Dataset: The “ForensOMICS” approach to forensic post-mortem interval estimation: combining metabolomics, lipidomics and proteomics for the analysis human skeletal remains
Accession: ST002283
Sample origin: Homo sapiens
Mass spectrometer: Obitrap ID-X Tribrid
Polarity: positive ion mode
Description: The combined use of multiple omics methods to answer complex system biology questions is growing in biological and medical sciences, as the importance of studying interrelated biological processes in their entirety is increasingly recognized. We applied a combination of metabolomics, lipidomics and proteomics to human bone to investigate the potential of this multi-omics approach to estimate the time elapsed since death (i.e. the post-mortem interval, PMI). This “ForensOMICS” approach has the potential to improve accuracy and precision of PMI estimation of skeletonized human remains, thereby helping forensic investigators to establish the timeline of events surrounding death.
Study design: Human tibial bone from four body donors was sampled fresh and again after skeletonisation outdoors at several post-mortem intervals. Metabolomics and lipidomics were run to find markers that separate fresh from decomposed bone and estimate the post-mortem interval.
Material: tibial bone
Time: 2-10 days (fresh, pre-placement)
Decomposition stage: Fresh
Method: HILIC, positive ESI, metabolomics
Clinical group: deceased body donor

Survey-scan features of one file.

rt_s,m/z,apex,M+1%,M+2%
498,471.7944,5.3e4,-,-
498,140.9952,5.0e4,-,-
498,615.4530,3.1e5,-,-
498,186.1230,2.7e5,-,-
498,571.4270,2.6e5,-,-
498,667.4769,1.8e5,32,-
498,645.4638,1.8e5,28,-
498,623.4505,1.6e5,-,-
498,557.4113,1.4e5,-,-
498,594.4436,1.2e5,-,-
498,535.3986,1.1e5,-,-
498,726.5218,1.1e5,-,-
498,643.4041,8.3e4,-,-
498,579.9260,7.9e4,-,-
498,731.4563,7.3e4,-,-
498,537.6748,7.3e4,58,-
498,599.3780,6.9e4,-,-
498,522.9994,6.6e4,-,-
498,552.6846,6.0e4,53,-
498,577.7417,6.0e4,-,-
498,186.9803,5.6e4,-,-
498,577.3650,5.5e4,-,-
498,550.4173,5.2e4,-,-
498,483.3754,5.0e4,-,-
498,521.3340,4.9e4,-,-
498,905.6934,4.6e4,-,-
498,705.0100,4.6e4,-,-
498,598.0837,4.5e4,-,-
498,178.1220,4.2e4,-,-
498,169.0965,4.2e4,-,-
498,626.0613,4.1e4,-,-
499,286.1751,1.6e5,13,-
499,131.1173,1.5e5,-,-
499,114.0908,8.4e4,-,-
499,216.1334,8.2e4,-,-
499,777.5415,7.2e4,50,-
499,513.8871,6.1e4,40,-
499,582.0352,5.2e4,-,-
499,173.4596,4.4e4,-,-
500,111.0912,6.9e4,-,-
500,141.0765,6.3e4,-,-
500,470.8106,5.4e4,-,-
500,797.9975,4.6e4,-,-
500,329.1443,4.4e4,-,-
501,769.5444,2.0e5,84,-
501,117.1381,1.5e5,-,-
501,344.2270,1.5e5,-,-
501,564.3568,1.5e5,-,-
501,813.5704,1.4e5,-,-
501,608.3834,1.2e5,-,-
501,242.1603,1.2e5,-,-
501,254.1600,8.2e4,-,-
501,835.5832,7.4e4,73,-
501,300.2005,6.7e4,-,-
501,740.4616,6.5e4,-,-
501,345.2124,6.3e4,-,-
501,572.4303,6.1e4,-,-
501,508.3241,5.8e4,-,-
501,821.5677,5.8e4,-,-
501,493.9836,5.6e4,-,-
501,879.6092,5.5e4,-,-
501,638.9715,5.5e4,-,-
501,731.9582,5.4e4,-,-
501,504.3365,5.3e4,-,-
501,858.0980,5.2e4,-,-
501,684.5593,5.0e4,-,-
501,721.5046,5.0e4,-,-
501,539.0479,4.7e4,-,-
501,127.0861,4.7e4,-,-
501,599.8795,4.7e4,-,-
501,876.6583,4.7e4,-,-
501,593.0868,4.6e4,-,-
501,555.3517,4.5e4,-,-
501,484.2174,4.1e4,-,-
501,673.4951,4.1e4,-,-
501,534.0509,4.0e4,-,-
501,611.0511,4.0e4,-,-
504,667.9786,9.6e4,-,-
504,770.5476,9.1e4,-,-
504,814.0719,8.9e4,61,-
504,836.0851,8.9e4,19,-
504,621.3912,7.2e4,69,-
504,416.2846,6.7e4,-,-
504,240.1796,5.9e4,-,-
504,216.1446,4.6e4,-,-
504,668.3350,4.3e4,-,-
505,659.4792,2.8e5,78,-
505,441.2082,2.5e5,20,-
505,747.5317,2.5e5,80,-
505,704.0070,2.5e5,-,-
505,432.2792,2.4e5,21,-
505,388.2536,2.4e5,-,-
505,476.3051,2.2e5,23,-
505,549.4140,2.0e5,66,-
505,520.3310,1.9e5,-,-
505,144.9816,1.8e5,-,-
505,689.4898,1.8e5,27,-
505,593.9418,1.7e5,13,-
505,601.4377,1.7e5,58,-
505,527.4011,1.6e5,58,-
505,579.4245,1.6e5,-,-
505,571.9288,1.5e5,-,-
505,645.9655,1.4e5,-,-
505,791.5576,1.3e5,104,-
505,505.3885,1.3e5,42,-
505,623.9523,1.2e5,39,-
505,733.5156,1.2e5,99,-
505,140.0676,1.1e5,-,-
505,372.2587,1.1e5,16,-
505,704.5088,1.0e5,-,-
505,665.4172,1.0e5,62,-
505,513.3855,1.0e5,-,-
505,304.2987,9.7e4,-,-
505,687.4299,9.7e4,65,-
505,271.1754,9.3e4,-,-
505,652.4094,9.1e4,-,-
505,948.7161,9.1e4,36,-
505,696.4355,8.8e4,37,-
505,709.4432,8.6e4,-,-
505,326.3770,8.4e4,-,-
505,616.4563,8.3e4,-,-
505,816.6384,8.1e4,-,-
505,904.6898,7.9e4,-,-
505,860.6637,7.8e4,39,-
505,756.0305,7.6e4,-,-
505,497.2347,7.4e4,-,-
505,778.0442,7.1e4,-,-
505,857.5972,6.7e4,-,-
505,460.3107,6.5e4,-,-
505,728.5863,6.2e4,-,-
505,567.0254,6.0e4,116,-
505,753.4689,5.9e4,-,-
505,463.1904,5.9e4,-,-
505,493.6491,5.8e4,-,-
505,902.1252,5.7e4,-,-
505,708.5095,5.7e4,-,-
505,596.3763,5.6e4,-,-
505,176.1387,5.5e4,-,-
505,727.0236,5.4e4,-,-
505,422.3835,5.3e4,-,-
505,486.2661,5.3e4,-,-
505,841.5215,5.2e4,-,-
505,508.6587,5.1e4,-,-
505,682.9971,5.0e4,-,-
505,393.2092,4.9e4,-,-
505,832.6332,4.8e4,-,-
505,880.1112,4.7e4,-,-
505,156.0415,4.6e4,-,-
505,563.7352,4.4e4,-,-
505,607.0934,4.4e4,-,-
505,920.6847,4.3e4,-,-
505,643.9059,4.3e4,-,-
505,822.0701,4.3e4,-,-
505,695.5080,4.2e4,-,-
505,993.7466,4.1e4,-,-
505,863.5319,4.1e4,-,-
506,226.1542,6.6e4,-,-
508,354.2127,5.0e4,-,-
509,734.5190,4.7e4,-,-
510,581.7010,5.3e4,-,-
510,592.4174,5.1e4,-,-
510,469.3592,4.6e4,-,-
510,426.1977,4.2e4,-,-
510,512.2453,4.1e4,-,-
511,200.1387,7.4e4,-,-
512,296.9508,4.3e4,-,-
513,173.4613,1.1e5,-,-
513,557.9129,6.8e4,-,-
513,437.2346,4.8e4,-,-
513,775.4823,4.6e4,-,-
514,609.2973,6.0e4,-,-
514,615.9547,2.2e5,-,-
514,682.4954,1.3e5,-,-
514,755.5286,1.3e5,-,-
514,689.9913,1.2e5,-,-
514,345.1436,1.1e5,-,-
514,538.2603,8.5e4,40,-
514,327.2002,7.2e4,-,-
514,799.5538,7.1e4,35,-
514,523.3340,6.5e4,-,-
514,401.2612,6.4e4,-,-
514,563.4012,6.2e4,-,-
514,548.3915,5.9e4,-,-
514,583.2820,5.7e4,-,-
514,313.1973,5.5e4,-,-
514,792.5606,5.4e4,-,-
514,712.5060,5.1e4,-,-
515,607.4273,4.1e4,-,-
517,162.1024,1.2e5,-,-
517,144.1014,9.0e4,-,-
517,215.1382,4.9e4,-,-
517,772.6109,4.7e4,-,-
518,184.0937,1.4e5,-,-
518,342.2123,8.9e4,-,-
518,103.0385,8.2e4,-,-
518,313.1857,7.5e4,-,-
518,552.3499,6.8e4,-,-
518,284.2057,6.7e4,-,-
518,577.7416,5.8e4,93,-
518,230.1509,4.3e4,-,-
518,173.4595,1.0e5,-,-
519,162.6948,1.4e5,-,-
519,161.5321,1.4e5,-,-
519,711.5018,1.3e5,-,-
519,328.2317,1.2e5,-,-
519,189.1226,8.6e4,-,-
519,992.7401,8.6e4,-,-
519,904.6891,8.1e4,-,-
519,602.4400,5.7e4,-,-
519,800.0550,5.6e4,-,-
519,596.5072,5.1e4,-,-
519,797.4939,4.8e4,-,-
519,565.3592,4.7e4,-,-
519,478.9731,4.4e4,-,-
519,753.9707,4.4e4,48,-
519,423.2741,4.3e4,-,-
519,775.9833,4.2e4,48,-
521,162.1392,6.4e4,-,-
522,385.1711,8.4e4,-,-
522,100.0753,4.5e4,-,-
522,125.9857,9.7e4,-,-
522,169.1693,6.4e4,-,-
522,117.1017,6.2e4,-,-
522,115.0861,5.3e4,-,-
522,414.2331,4.2e4,-,-
523,113.1068,9.9e4,-,-
524,320.1704,1.1e5,-,-
524,328.1962,5.3e4,-,-
524,383.2282,5.0e4,-,-
526,339.2016,7.9e4,17,-
526,356.2280,4.2e4,-,-
526,138.0544,2.4e5,8,-
528,257.1598,7.1e4,-,-
528,400.1817,6.4e4,28,-
528,175.1182,4.3e4,-,-
528,775.9829,4.3e4,-,-
530,242.1490,8.0e4,-,-
531,228.1446,5.6e4,-,-
532,126.0544,2.5e5,-,-
532,117.1381,1.9e5,-,-
532,220.9337,5.9e4,-,-
532,164.9198,4.4e4,-,-
532,353.8679,4.3e4,-,-
532,223.1068,5.3e4,-,-
533,272.1594,1.3e5,-,-
533,279.1416,7.9e4,-,-
533,288.9208,1.2e5,-,-
533,306.8933,6.2e4,-,-
534,216.9218,1.3e5,-,-
534,420.8841,1.0e5,-,-
534,349.8910,9.0e4,-,-
534,218.9189,5.1e4,-,-
534,424.8959,4.7e4,-,-
535,488.8710,8.8e4,-,-
535,624.8451,8.3e4,-,-
535,556.8578,8.2e4,-,-
535,621.8396,8.2e4,-,-
535,692.8324,7.1e4,-,-
535,760.8192,6.6e4,-,-
535,896.7936,4.9e4,-,-
535,935.8003,5.0e4,-,-
535,969.7949,4.2e4,-,-
535,825.8012,4.1e4,-,-
536,282.1186,1.7e5,-,-
536,305.1560,1.1e5,-,-
536,261.1299,1.0e5,-,-
536,525.2864,6.4e4,23,-
536,435.2316,5.0e4,-,-
537,736.8549,2.9e5,15,-
537,167.0785,1.7e5,8,-
537,771.3497,1.3e5,-,-
537,217.1040,1.3e5,-,-
537,393.2090,1.1e5,-,-
537,173.4597,1.0e5,-,-
537,737.3564,8.0e4,55,-
537,481.2607,7.8e4,26,-
537,131.0810,6.0e4,-,-
537,703.3627,5.0e4,-,-
537,226.1655,4.4e4,-,-
537,359.2393,4.4e4,-,-
537,613.3382,4.2e4,38,-
537,907.3241,1.9e5,111,-
537,873.3303,1.9e5,17,-
537,839.3365,1.7e5,134,-
537,805.3436,1.6e5,54,-
537,287.1815,1.0e5,-,-
537,173.0778,7.6e4,-,-
537,205.0688,6.9e4,-,-
537,668.8674,6.3e4,-,-
537,569.3122,5.4e4,-,-
538,309.1522,2.1e5,10,-
538,975.3113,2.0e5,99,-
538,941.3177,1.9e5,12,-
538,477.2419,1.5e5,24,-
538,349.1824,1.3e5,-,-
538,489.2057,1.2e5,-,-
538,357.1527,1.2e5,-,-
538,437.2346,1.1e5,17,-
538,489.2420,9.5e4,-,-
538,280.1258,8.7e4,-,-
538,140.0677,8.3e4,-,-
538,447.2316,7.6e4,-,-
538,324.1631,6.7e4,-,-
538,518.2684,6.5e4,-,-
538,560.2420,5.9e4,-,-
538,323.1679,5.8e4,-,-
538,364.1946,5.3e4,-,-
538,376.1950,5.1e4,-,-
538,212.0998,4.7e4,-,-
538,649.2898,4.4e4,-,-
538,441.2963,4.2e4,-,-
539,380.1900,7.7e4,-,-
539,161.1027,6.8e4,-,-
539,688.3002,4.2e4,-,-
539,350.1791,1.9e5,13,-
539,253.1262,1.3e5,-,-
539,272.1708,4.1e4,-,-
540,299.2181,5.7e4,-,-
540,313.1972,5.2e4,-,-
542,173.4624,1.1e5,-,-
542,608.8750,8.7e4,-,-
542,624.8450,7.3e4,-,-
542,757.8139,5.3e4,-,-
542,162.0496,5.2e4,-,-
542,760.8197,4.7e4,-,-
542,621.8395,1.1e5,-,-
542,553.8523,1.1e5,-,-
542,417.8786,1.0e5,-,-
542,352.8967,6.4e4,-,-
542,689.8267,5.1e4,-,-
543,126.0545,1.9e5,-,-
543,424.8959,5.3e4,-,-
543,492.8829,5.1e4,-,-
543,485.8655,4.3e4,-,-
543,130.1585,2.6e5,-,-
543,463.1902,4.8e4,-,-
544,314.1336,4.8e4,-,-
544,301.1858,4.7e4,-,-
545,323.1679,6.1e4,-,-
545,775.4821,4.1e4,-,-
547,133.1330,9.8e4,-,-
547,791.5571,1.2e5,-,-
547,638.4694,8.4e4,-,-
547,748.5339,6.8e4,-,-
547,709.4430,5.7e4,-,-
547,414.2337,5.5e4,-,-
547,522.9990,5.5e4,-,-
547,451.2266,5.1e4,-,-
547,353.8680,5.1e4,-,-
547,668.4795,5.0e4,-,-
547,288.2019,5.0e4,-,-
547,356.9085,4.9e4,-,-
547,202.1345,4.7e4,-,-
547,563.4008,4.6e4,-,-
547,556.3066,4.6e4,-,-
547,599.3776,4.5e4,-,-
547,371.2274,4.3e4,-,-
548,160.0339,1.0e5,-,-
549,270.1550,2.0e5,11,-
549,273.1660,1.5e5,10,-
549,265.1261,1.3e5,-,-
549,392.1898,9.2e4,-,-
549,182.0893,8.8e4,-,-
549,380.1900,6.0e4,-,-
550,370.2078,5.9e4,-,-
550,350.9614,4.9e4,-,-
551,145.0966,2.2e5,-,-
551,243.1442,1.2e5,-,-
551,426.1975,1.2e5,13,-
551,111.0912,8.5e4,-,-
551,184.9848,8.0e4,-,-
551,271.1755,6.9e4,-,-
551,139.9873,5.8e4,-,-
551,814.5735,5.4e4,-,-
551,493.6491,5.0e4,-,-
551,186.9803,4.3e4,-,-
552,448.1792,9.0e4,-,-
552,343.1968,6.0e4,-,-
553,182.0805,6.1e4,-,-
554,369.2127,7.8e4,-,-
554,226.0443,4.0e4,-,-
555,400.2182,4.1e4,-,-
556,242.1490,5.5e4,-,-
556,216.1698,6.1e4,-,-
557,340.1969,9.8e4,-,-
557,306.8931,5.7e4,-,-
557,130.1585,2.9e5,-,-
557,362.1789,6.6e4,-,-
558,281.9034,1.7e5,-,-
558,349.8910,1.2e5,15,-
558,421.8554,4.8e4,-,-
558,141.0653,4.5e4,-,-
558,201.2399,4.3e4,-,-
558,470.7948,4.1e4,-,-
559,187.1070,1.8e5,10,-
560,245.1486,5.2e4,-,-
560,220.9337,7.8e4,-,-
560,497.2704,6.5e4,-,-
562,126.0544,2.2e5,-,-
562,288.9208,1.7e5,-,-
